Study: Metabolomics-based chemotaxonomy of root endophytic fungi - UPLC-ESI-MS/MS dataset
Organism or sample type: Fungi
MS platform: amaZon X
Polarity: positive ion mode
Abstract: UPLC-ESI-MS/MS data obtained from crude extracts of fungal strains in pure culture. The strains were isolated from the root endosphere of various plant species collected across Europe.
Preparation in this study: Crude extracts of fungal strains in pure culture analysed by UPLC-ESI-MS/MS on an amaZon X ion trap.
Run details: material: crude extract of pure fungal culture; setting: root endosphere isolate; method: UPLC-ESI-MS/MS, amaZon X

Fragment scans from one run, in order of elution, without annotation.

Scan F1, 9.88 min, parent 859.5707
- 286.977 : 1130
- 419.113 : 2252
- 479.113 : 1632
- 507.159 : 2243
- 595.242 : 4577
- 596.149 : 1518
- 611.256 : 1928
- 615.338 : 1133
- 773.383 : 10000
- 774.360 : 6297

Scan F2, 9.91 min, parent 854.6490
- 291.057 : 1237
- 298.804 : 1260
- 627.245 : 1101
- 712.991 : 1375
- 836.398 : 1539
- 836.605 : 1149
- 836.992 : 1759
- 837.404 : 10000
- 838.311 : 1687
- 838.483 : 1381

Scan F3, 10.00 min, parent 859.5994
- 421.991 : 6471
- 470.960 : 7799
- 515.147 : 6583
- 525.240 : 6461
- 560.959 : 7349
- 577.397 : 10000
- 802.679 : 8187
- 813.334 : 6476
- 825.023 : 6267
- 842.424 : 6706

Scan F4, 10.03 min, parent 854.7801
- 323.928 : 6872
- 756.241 : 7571
- 781.116 : 8462
- 808.030 : 10000
- 819.267 : 6715
- 836.070 : 8422
- 836.773 : 8515
- 837.398 : 9196
- 838.183 : 9546
- 838.587 : 7659

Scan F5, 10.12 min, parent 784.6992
- 371.928 : 5845
- 391.053 : 3542
- 489.054 : 3867
- 703.178 : 3977
- 749.492 : 3335
- 750.960 : 10000
- 754.744 : 6123
- 765.282 : 4460
- 766.463 : 3789
- 767.437 : 4565

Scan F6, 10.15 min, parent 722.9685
- 306.977 : 5537
- 344.053 : 2712
- 613.370 : 3054
- 642.294 : 3604
- 685.241 : 3750
- 704.311 : 5825
- 705.055 : 4009
- 705.283 : 10000
- 706.320 : 5679
- 707.678 : 2922

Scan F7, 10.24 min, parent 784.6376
- 273.053 : 2040
- 389.022 : 1996
- 393.172 : 1902
- 455.116 : 2111
- 457.116 : 2143
- 474.960 : 2109
- 766.341 : 3526
- 767.424 : 2200
- 768.525 : 2278
- 782.513 : 10000

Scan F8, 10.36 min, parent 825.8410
- 601.928 : 2639
- 746.467 : 3259
- 747.218 : 3247
- 752.209 : 3418
- 768.306 : 2747
- 779.243 : 2766
- 789.116 : 3093
- 796.022 : 2966
- 807.483 : 10000
- 808.685 : 2773

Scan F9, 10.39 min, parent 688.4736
- 308.835 : 3403
- 458.710 : 2993
- 605.228 : 3003
- 616.210 : 3032
- 643.136 : 2346
- 668.667 : 7817
- 669.405 : 3308
- 670.241 : 2301
- 670.522 : 2135
- 671.219 : 10000

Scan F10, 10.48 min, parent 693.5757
- 363.867 : 5884
- 392.241 : 6260
- 571.084 : 3792
- 593.311 : 5215
- 610.647 : 10000
- 611.866 : 5571
- 614.615 : 4165
- 676.244 : 6431
- 676.714 : 4453
- 677.368 : 5215

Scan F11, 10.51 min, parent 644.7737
- 311.084 : 2201
- 318.008 : 3765
- 387.241 : 3774
- 397.210 : 4656
- 402.740 : 2063
- 564.490 : 2378
- 608.866 : 2072
- 613.835 : 3765
- 625.336 : 4619
- 627.313 : 10000

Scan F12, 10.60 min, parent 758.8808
- 384.803 : 5967
- 411.116 : 4114
- 462.028 : 7163
- 616.025 : 4893
- 701.433 : 5903
- 721.335 : 10000
- 739.355 : 6997
- 740.295 : 4336
- 740.676 : 4543
- 741.153 : 4216

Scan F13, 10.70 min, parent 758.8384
- 335.053 : 5312
- 336.044 : 7412
- 431.054 : 4355
- 527.027 : 4663
- 534.053 : 5610
- 536.022 : 4202
- 592.990 : 7300
- 668.147 : 5483
- 739.538 : 10000
- 741.179 : 4954

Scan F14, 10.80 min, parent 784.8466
- 377.120 : 6675
- 429.056 : 6553
- 486.985 : 9487
- 643.584 : 8027
- 677.272 : 7070
- 700.976 : 10000
- 701.368 : 5947
- 702.268 : 8564
- 765.347 : 9878
- 768.285 : 8589

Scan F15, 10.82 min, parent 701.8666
- 383.091 : 3130
- 502.929 : 2732
- 579.237 : 5410
- 630.397 : 3809
- 647.206 : 3206
- 682.511 : 9526
- 683.217 : 4419
- 683.484 : 10000
- 684.331 : 3416
- 685.232 : 3792

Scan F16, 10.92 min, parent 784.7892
- 436.709 : 3992
- 487.165 : 5703
- 498.183 : 6299
- 628.273 : 4062
- 702.290 : 6343
- 703.211 : 10000
- 743.265 : 4028
- 765.469 : 5669
- 766.549 : 4041
- 767.445 : 7212

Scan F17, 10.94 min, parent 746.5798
- 314.983 : 1554
- 336.990 : 991
- 382.916 : 1282
- 396.809 : 1034
- 450.049 : 1146
- 547.089 : 2162
- 701.383 : 1575
- 728.553 : 1016
- 729.393 : 10000
- 730.257 : 1869

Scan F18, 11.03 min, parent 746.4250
- 340.883 : 2566
- 377.928 : 2512
- 410.985 : 10000
- 412.939 : 3018
- 605.085 : 2355
- 665.259 : 2974
- 711.444 : 2842
- 727.477 : 4792
- 728.929 : 2546
- 729.276 : 3398

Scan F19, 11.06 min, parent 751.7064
- 491.748 : 5031
- 633.210 : 5269
- 669.206 : 10000
- 670.030 : 7678
- 692.373 : 8713
- 705.381 : 8741
- 732.394 : 5353
- 732.590 : 6538
- 733.430 : 5147
- 734.573 : 5661

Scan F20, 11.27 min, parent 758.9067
- 293.991 : 5605
- 308.960 : 5435
- 451.053 : 5659
- 547.090 : 8427
- 576.449 : 9946
- 642.275 : 4736
- 698.522 : 5094
- 710.959 : 7988
- 739.525 : 10000
- 740.344 : 6062

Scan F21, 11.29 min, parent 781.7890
- 424.190 : 1740
- 425.197 : 442
- 440.142 : 332
- 454.173 : 357
- 464.220 : 848
- 481.194 : 10000
- 482.212 : 4270
- 483.190 : 886
- 763.641 : 375
- 779.580 : 988

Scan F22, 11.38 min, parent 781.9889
- 424.115 : 2524
- 466.220 : 930
- 481.258 : 10000
- 482.146 : 5430
- 503.170 : 851
- 504.053 : 862
- 582.806 : 772
- 597.378 : 1004
- 765.535 : 690
- 780.448 : 1334

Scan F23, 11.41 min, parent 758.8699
- 332.932 : 10000
- 426.898 : 6875
- 503.168 : 3809
- 619.211 : 4731
- 627.272 : 4238
- 673.116 : 3845
- 705.397 : 7632
- 739.546 : 5396
- 741.421 : 4802
- 742.428 : 6035

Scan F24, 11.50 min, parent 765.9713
- 324.094 : 414
- 424.150 : 4122
- 425.199 : 1281
- 465.188 : 10000
- 466.200 : 4288
- 467.249 : 1240
- 481.077 : 440
- 491.206 : 634
- 493.212 : 570
- 747.426 : 529

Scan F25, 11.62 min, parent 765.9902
- 418.950 : 4920
- 425.116 : 5693
- 465.079 : 10000
- 466.079 : 8657
- 493.991 : 5176
- 607.196 : 4396
- 719.415 : 3783
- 731.376 : 4375
- 747.294 : 9279
- 748.378 : 6001

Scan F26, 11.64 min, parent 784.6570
- 353.086 : 2137
- 354.109 : 2988
- 452.062 : 2607
- 454.205 : 3364
- 466.205 : 10000
- 467.144 : 2111
- 701.314 : 1655
- 737.318 : 1841
- 766.685 : 2029
- 782.639 : 3340

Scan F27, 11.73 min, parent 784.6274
- 466.020 : 8477
- 501.152 : 7041
- 527.262 : 6479
- 701.455 : 7524
- 737.252 : 6396
- 751.397 : 5933
- 753.370 : 10000
- 765.290 : 6392
- 767.654 : 6484
- 782.649 : 8740

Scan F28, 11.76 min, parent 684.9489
- 282.139 : 469
- 283.144 : 400
- 353.061 : 315
- 648.455 : 681
- 648.655 : 399
- 649.415 : 520
- 649.699 : 266
- 666.599 : 10000
- 667.632 : 4497
- 668.635 : 1211

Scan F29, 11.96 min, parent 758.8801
- 475.178 : 5249
- 527.428 : 5200
- 560.222 : 5366
- 573.428 : 5049
- 615.147 : 5459
- 697.356 : 6460
- 697.592 : 7471
- 723.489 : 6484
- 731.147 : 6943
- 740.491 : 10000

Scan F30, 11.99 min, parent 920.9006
- 618.616 : 1924
- 637.395 : 8022
- 638.397 : 3552
- 639.468 : 10000
- 640.359 : 3545
- 665.556 : 1904
- 688.428 : 2014
- 875.517 : 2029
- 901.528 : 3743
- 902.435 : 2400

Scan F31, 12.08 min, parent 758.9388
- 311.959 : 5254
- 318.082 : 5400
- 407.959 : 7017
- 449.117 : 6489
- 648.210 : 6274
- 695.335 : 5190
- 739.518 : 5317
- 740.608 : 6670
- 741.657 : 10000
- 742.345 : 7534

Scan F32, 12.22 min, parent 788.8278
- 379.150 : 5752
- 477.093 : 4265
- 515.251 : 6650
- 539.087 : 4175
- 575.476 : 4375
- 577.514 : 6772
- 684.586 : 4297
- 769.380 : 10000
- 771.331 : 6089
- 771.619 : 6631

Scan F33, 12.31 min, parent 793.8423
- 513.166 : 7477
- 514.160 : 3990
- 572.186 : 4202
- 621.352 : 10000
- 622.354 : 6063
- 747.164 : 3002
- 764.419 : 2700
- 769.401 : 3264
- 774.419 : 3264
- 775.502 : 6031

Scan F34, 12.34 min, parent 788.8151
- 507.091 : 3582
- 531.138 : 8354
- 706.298 : 3960
- 723.506 : 10000
- 724.548 : 3750
- 725.487 : 3738
- 742.477 : 3464
- 747.299 : 4717
- 769.497 : 3464
- 771.441 : 5894

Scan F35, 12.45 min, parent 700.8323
- 282.179 : 594
- 614.457 : 364
- 664.463 : 478
- 664.704 : 512
- 665.581 : 587
- 681.519 : 518
- 682.604 : 10000
- 683.473 : 3105
- 683.736 : 862
- 684.576 : 1277

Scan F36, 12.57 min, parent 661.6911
- 366.084 : 3042
- 381.084 : 4014
- 403.209 : 2720
- 495.105 : 10000
- 498.844 : 2483
- 551.262 : 3545
- 603.336 : 3203
- 607.285 : 3521
- 642.252 : 5581
- 644.148 : 2856

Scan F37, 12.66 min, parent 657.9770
- 265.116 : 779
- 282.182 : 746
- 300.125 : 2161
- 381.149 : 3083
- 399.156 : 697
- 603.551 : 1650
- 621.536 : 2739
- 622.501 : 1246
- 639.517 : 10000
- 640.510 : 4207

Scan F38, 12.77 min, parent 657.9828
- 300.133 : 1952
- 340.112 : 835
- 381.128 : 2778
- 399.190 : 1039
- 603.540 : 1223
- 621.418 : 2361
- 621.638 : 1511
- 622.525 : 1124
- 639.489 : 10000
- 640.482 : 3977

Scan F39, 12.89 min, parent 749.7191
- 283.116 : 3506
- 372.772 : 1726
- 392.898 : 1891
- 407.050 : 2388
- 410.970 : 1913
- 429.151 : 2752
- 489.129 : 2141
- 709.316 : 10000
- 731.485 : 4101
- 732.652 : 2753

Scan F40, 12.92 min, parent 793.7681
- 513.151 : 10000
- 514.242 : 4588
- 621.389 : 8741
- 622.405 : 2189
- 623.346 : 1574
- 710.350 : 2433
- 711.355 : 1648
- 734.335 : 2648
- 747.446 : 1850
- 757.523 : 1567

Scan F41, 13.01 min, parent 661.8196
- 345.273 : 2771
- 406.025 : 1433
- 495.233 : 3806
- 507.241 : 1653
- 536.303 : 1577
- 551.234 : 10000
- 607.184 : 3787
- 613.522 : 1801
- 627.022 : 1371
- 642.650 : 1654

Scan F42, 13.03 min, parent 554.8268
- 270.202 : 5220
- 271.132 : 3179
- 298.164 : 3928
- 299.263 : 1973
- 311.080 : 10000
- 508.143 : 2008
- 518.209 : 1608
- 520.743 : 2168
- 535.460 : 2035
- 538.481 : 2131

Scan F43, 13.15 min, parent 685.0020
- 282.129 : 380
- 283.162 : 281
- 426.201 : 205
- 630.652 : 239
- 648.539 : 975
- 649.569 : 350
- 666.635 : 10000
- 667.586 : 5186
- 668.591 : 1072

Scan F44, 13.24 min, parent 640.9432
- 283.082 : 10000
- 284.318 : 1465
- 310.919 : 1219
- 387.303 : 502
- 400.964 : 535
- 430.899 : 407
- 471.178 : 381
- 561.313 : 1423
- 579.186 : 1185
- 597.211 : 447

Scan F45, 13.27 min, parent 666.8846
- 280.022 : 2441
- 283.157 : 10000
- 309.081 : 7158
- 382.151 : 3838
- 410.183 : 6265
- 584.272 : 2573
- 599.369 : 2964
- 632.332 : 2703
- 648.194 : 2849
- 648.541 : 3594

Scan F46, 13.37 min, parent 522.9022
- 268.146 : 263
- 270.213 : 8330
- 271.125 : 1203
- 296.230 : 596
- 298.217 : 10000
- 299.198 : 1197

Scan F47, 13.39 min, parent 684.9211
- 282.122 : 535
- 630.595 : 245
- 648.560 : 838
- 649.564 : 351
- 666.610 : 10000
- 667.565 : 4612
- 668.636 : 1118

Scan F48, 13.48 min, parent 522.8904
- 270.222 : 4741
- 271.253 : 2412
- 298.267 : 10000
- 299.151 : 499
- 323.334 : 632
- 435.116 : 343
- 453.989 : 207
- 507.177 : 210

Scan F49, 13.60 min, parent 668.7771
- 283.162 : 10000
- 311.114 : 8164
- 471.110 : 4858
- 499.153 : 4253
- 580.711 : 1960
- 585.225 : 2450
- 601.272 : 1903
- 608.272 : 2272
- 631.242 : 5117
- 649.148 : 2059

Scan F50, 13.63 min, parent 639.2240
- 283.137 : 10000
- 284.188 : 2214
- 311.230 : 2625
- 319.032 : 1418
- 329.025 : 1625
- 353.248 : 3064
- 396.053 : 2009
- 558.303 : 1465
- 620.273 : 2742
- 622.353 : 2751

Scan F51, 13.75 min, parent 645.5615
- 234.928 : 4807
- 368.116 : 6153
- 517.336 : 10000
- 543.116 : 7423
- 564.303 : 3544
- 599.319 : 4315
- 608.303 : 3996
- 611.615 : 4940
- 627.273 : 4401
- 628.286 : 4339

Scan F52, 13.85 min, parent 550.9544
- 241.837 : 318
- 296.225 : 403
- 298.204 : 10000
- 299.310 : 1902
- 329.120 : 200
- 339.008 : 1475
- 461.116 : 599
- 504.965 : 303
- 523.177 : 332
- 524.427 : 259

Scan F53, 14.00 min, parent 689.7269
- 220.835 : 4339
- 392.178 : 8954
- 471.272 : 4727
- 518.257 : 5975
- 519.137 : 5175
- 552.377 : 9109
- 561.240 : 4008
- 590.336 : 4318
- 653.315 : 10000
- 689.718 : 5348

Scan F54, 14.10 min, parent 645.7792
- 180.858 : 2762
- 254.053 : 5121
- 272.834 : 3603
- 502.053 : 3360
- 510.022 : 4929
- 557.303 : 2471
- 563.263 : 3510
- 578.383 : 3318
- 626.496 : 4389
- 628.523 : 10000

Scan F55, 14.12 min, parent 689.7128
- 433.016 : 3954
- 516.197 : 4604
- 594.304 : 4932
- 606.287 : 4025
- 607.274 : 10000
- 609.229 : 7877
- 622.458 : 5256
- 654.310 : 4656
- 655.554 : 4071
- 671.450 : 3633

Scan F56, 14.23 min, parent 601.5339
- 221.987 : 649
- 288.951 : 10000
- 289.941 : 2397
- 313.147 : 1592
- 345.007 : 6006
- 346.055 : 2441
- 473.209 : 575
- 532.272 : 502
- 564.463 : 682
- 583.544 : 1108

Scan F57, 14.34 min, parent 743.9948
- 455.166 : 560
- 515.075 : 657
- 543.214 : 10000
- 544.221 : 7120
- 545.146 : 821
- 601.365 : 581
- 663.376 : 5519
- 664.309 : 1204
- 665.609 : 673
- 724.553 : 682

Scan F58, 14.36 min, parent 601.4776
- 261.021 : 3181
- 280.148 : 2257
- 321.991 : 4734
- 330.990 : 10000
- 345.050 : 2363
- 496.334 : 4929
- 511.428 : 5903
- 529.085 : 2739
- 583.115 : 2081
- 584.209 : 3638

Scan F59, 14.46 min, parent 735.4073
- 385.044 : 3042
- 500.909 : 3955
- 502.240 : 7725
- 503.181 : 3171
- 520.118 : 7227
- 633.272 : 2448
- 653.250 : 2230
- 654.229 : 10000
- 656.458 : 2344
- 733.466 : 7871

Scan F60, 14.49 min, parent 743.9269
- 543.202 : 6392
- 544.178 : 630
- 580.397 : 520
- 599.420 : 998
- 600.264 : 693
- 607.330 : 2197
- 663.340 : 10000
- 664.362 : 6328
- 665.320 : 887
- 741.517 : 598

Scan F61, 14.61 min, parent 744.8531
- 607.273 : 895
- 608.351 : 434
- 663.409 : 10000
- 664.352 : 4487
- 665.323 : 1388

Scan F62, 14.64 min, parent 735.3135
- 533.130 : 612
- 635.340 : 276
- 653.345 : 10000
- 653.874 : 606
- 654.337 : 5059
- 655.315 : 1509
- 656.340 : 287
- 731.504 : 226
- 733.508 : 306

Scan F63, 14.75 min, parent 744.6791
- 607.027 : 293
- 607.288 : 1542
- 608.260 : 328
- 663.371 : 10000
- 664.336 : 3259
- 665.339 : 742

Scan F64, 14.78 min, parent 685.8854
- 282.116 : 1438
- 300.159 : 1459
- 367.272 : 1105
- 410.084 : 1073
- 428.232 : 10000
- 429.095 : 1454
- 503.179 : 1066
- 534.303 : 1968
- 666.534 : 1431
- 684.379 : 1493

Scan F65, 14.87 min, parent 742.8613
- 463.049 : 331
- 607.266 : 1112
- 608.269 : 677
- 608.902 : 208
- 662.955 : 443
- 663.346 : 10000
- 663.913 : 348
- 664.319 : 3716
- 665.371 : 566

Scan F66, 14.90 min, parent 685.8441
- 300.124 : 3267
- 415.059 : 2195
- 428.129 : 10000
- 429.201 : 6338
- 533.240 : 2465
- 557.303 : 3071
- 640.366 : 2081
- 641.265 : 2896
- 666.709 : 5078
- 667.704 : 2617

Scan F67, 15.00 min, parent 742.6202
- 551.283 : 281
- 601.390 : 635
- 607.252 : 1222
- 608.241 : 1759
- 625.428 : 286
- 639.647 : 385
- 663.368 : 10000
- 663.851 : 616
- 664.366 : 3918
- 697.058 : 275

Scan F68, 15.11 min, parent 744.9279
- 376.850 : 610
- 462.992 : 1055
- 464.234 : 951
- 489.193 : 1663
- 608.339 : 3628
- 663.418 : 4023
- 664.307 : 10000
- 664.706 : 813
- 665.419 : 3325
- 686.335 : 812

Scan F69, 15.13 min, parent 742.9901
- 515.231 : 244
- 607.330 : 1652
- 608.274 : 793
- 662.781 : 277
- 663.383 : 10000
- 663.850 : 276
- 664.393 : 4719
- 664.876 : 242
- 665.331 : 1888
- 697.358 : 254

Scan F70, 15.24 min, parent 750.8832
- 463.125 : 2101
- 479.111 : 1100
- 496.140 : 10000
- 497.115 : 911
- 553.261 : 905
- 570.370 : 3884
- 588.362 : 2561
- 668.318 : 1299
- 693.366 : 886
- 732.472 : 2769

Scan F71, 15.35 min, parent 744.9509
- 255.147 : 1097
- 487.017 : 1696
- 573.053 : 856
- 597.240 : 1077
- 657.553 : 779
- 663.392 : 768
- 664.361 : 10000
- 665.341 : 1256
- 685.522 : 759
- 743.183 : 1005

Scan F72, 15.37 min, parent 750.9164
- 462.990 : 4168
- 496.061 : 8395
- 497.242 : 3890
- 524.113 : 10000
- 588.385 : 8045
- 610.616 : 6054
- 668.085 : 3927
- 692.616 : 4079
- 693.334 : 6863
- 709.275 : 4974

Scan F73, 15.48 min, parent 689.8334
- 278.989 : 1038
- 335.024 : 1185
- 377.003 : 10000
- 377.992 : 1566
- 432.975 : 9590
- 434.014 : 3013
- 537.320 : 1273
- 573.304 : 1628
- 591.370 : 1461
- 592.287 : 1218

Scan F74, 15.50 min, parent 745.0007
- 487.091 : 954
- 561.212 : 1005
- 607.255 : 972
- 608.137 : 1327
- 663.130 : 1353
- 663.434 : 1945
- 664.364 : 10000
- 664.678 : 1117
- 665.423 : 3538
- 725.408 : 997

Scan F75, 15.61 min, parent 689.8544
- 377.009 : 6133
- 378.061 : 2529
- 405.022 : 1783
- 432.964 : 10000
- 433.203 : 2310
- 434.141 : 3909
- 518.216 : 2427
- 520.148 : 1832
- 591.393 : 1973
- 592.382 : 2925

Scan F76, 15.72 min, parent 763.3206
- 561.209 : 418
- 562.236 : 299
- 663.419 : 233
- 681.374 : 10000
- 681.926 : 996
- 682.341 : 4937
- 682.913 : 267
- 683.333 : 1735
- 684.409 : 232

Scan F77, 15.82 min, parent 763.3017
- 259.897 : 382
- 546.709 : 331
- 561.169 : 422
- 680.824 : 533
- 681.350 : 6416
- 681.901 : 844
- 682.340 : 10000
- 682.485 : 1405
- 682.880 : 483
- 683.382 : 3806

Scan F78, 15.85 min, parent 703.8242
- 418.903 : 7646
- 448.169 : 3062
- 456.303 : 2502
- 475.241 : 2201
- 532.960 : 2352
- 548.303 : 3291
- 569.256 : 10000
- 621.178 : 3213
- 622.304 : 2372
- 685.241 : 2018

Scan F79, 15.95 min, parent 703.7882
- 265.084 : 5433
- 492.334 : 3966
- 569.146 : 3932
- 570.268 : 4948
- 573.371 : 4179
- 595.385 : 7296
- 602.366 : 6106
- 640.522 : 5629
- 656.990 : 3960
- 687.421 : 10000

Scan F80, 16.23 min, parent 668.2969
- 311.053 : 323
- 396.178 : 458
- 586.249 : 3701
- 586.449 : 1335
- 587.264 : 10000
- 588.307 : 3943
- 597.241 : 370
- 613.303 : 787
- 638.460 : 447
- 666.397 : 526

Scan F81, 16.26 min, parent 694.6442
- 326.002 : 1558
- 442.050 : 10000
- 552.182 : 1610
- 554.083 : 1616
- 571.362 : 1804
- 638.416 : 2235
- 659.398 : 1685
- 666.457 : 9321
- 667.489 : 2678
- 668.482 : 2284

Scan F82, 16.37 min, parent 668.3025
- 241.928 : 3413
- 282.116 : 3586
- 507.366 : 4265
- 555.211 : 8267
- 586.364 : 10000
- 588.337 : 6196
- 597.397 : 6841
- 600.241 : 6216
- 623.093 : 3550
- 666.428 : 4138
